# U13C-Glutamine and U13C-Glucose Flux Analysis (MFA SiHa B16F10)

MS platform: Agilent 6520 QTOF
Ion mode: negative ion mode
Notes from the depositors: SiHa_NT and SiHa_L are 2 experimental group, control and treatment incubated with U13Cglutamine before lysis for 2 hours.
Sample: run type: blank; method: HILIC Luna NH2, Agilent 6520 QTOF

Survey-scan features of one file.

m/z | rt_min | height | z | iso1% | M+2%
152.930 | 14.57 | 1.1e3 | - | - | -
366.884 | 14.59 | 1.1e3 | 1 | 34 | -
434.292 | 14.59 | 9.0e2 | - | - | -
233.046 | 14.62 | 1.0e3 | - | - | -
137.936 | 14.62 | 7.6e2 | - | - | -
194.930 | 14.64 | 1.2e3 | - | - | -
208.072 | 14.64 | 9.7e2 | - | - | -
146.033 | 14.64 | 8.0e2 | - | - | -
217.099 | 14.64 | 7.9e2 | - | - | -
186.973 | 14.66 | 8.0e2 | - | - | -
312.901 | 14.67 | 1.1e3 | - | - | -
361.189 | 14.67 | 8.3e2 | - | - | -
465.280 | 14.69 | 8.2e2 | - | - | -
253.020 | 14.71 | 9.4e2 | - | - | -
519.323 | 14.72 | 7.4e2 | - | - | -
287.911 | 14.74 | 1.6e3 | - | - | -
134.970 | 14.74 | 1.1e3 | - | - | -
214.912 | 14.76 | 1.7e3 | - | - | -
390.251 | 14.76 | 9.5e2 | - | - | -
406.243 | 14.76 | 7.8e2 | - | - | -
581.365 | 14.77 | 1.0e3 | - | - | -
617.341 | 14.77 | 7.8e2 | - | - | -
457.294 | 14.79 | 1.1e3 | - | - | -
318.147 | 14.79 | 9.6e2 | - | - | -
880.028 | 14.81 | 9.8e2 | - | - | -
325.022 | 14.82 | 1.3e3 | - | - | -
195.034 | 14.84 | 1.5e3 | - | - | -
194.933 | 14.84 | 1.1e3 | - | - | -
196.995 | 14.84 | 7.8e2 | - | - | -
304.171 | 14.84 | 7.4e2 | - | - | -
196.905 | 14.86 | 1.2e3 | - | - | -
311.903 | 14.86 | 9.6e2 | - | - | -
390.247 | 14.89 | 1.1e3 | - | - | -
192.070 | 14.91 | 1.2e3 | - | - | -
312.898 | 14.91 | 8.4e2 | - | - | -
195.037 | 14.92 | 1.4e3 | - | - | -
338.897 | 14.92 | 7.6e2 | - | - | -
461.290 | 14.94 | 1.4e3 | - | - | -
283.266 | 14.94 | 1.1e3 | - | - | -
395.870 | 14.94 | 9.0e2 | - | - | -
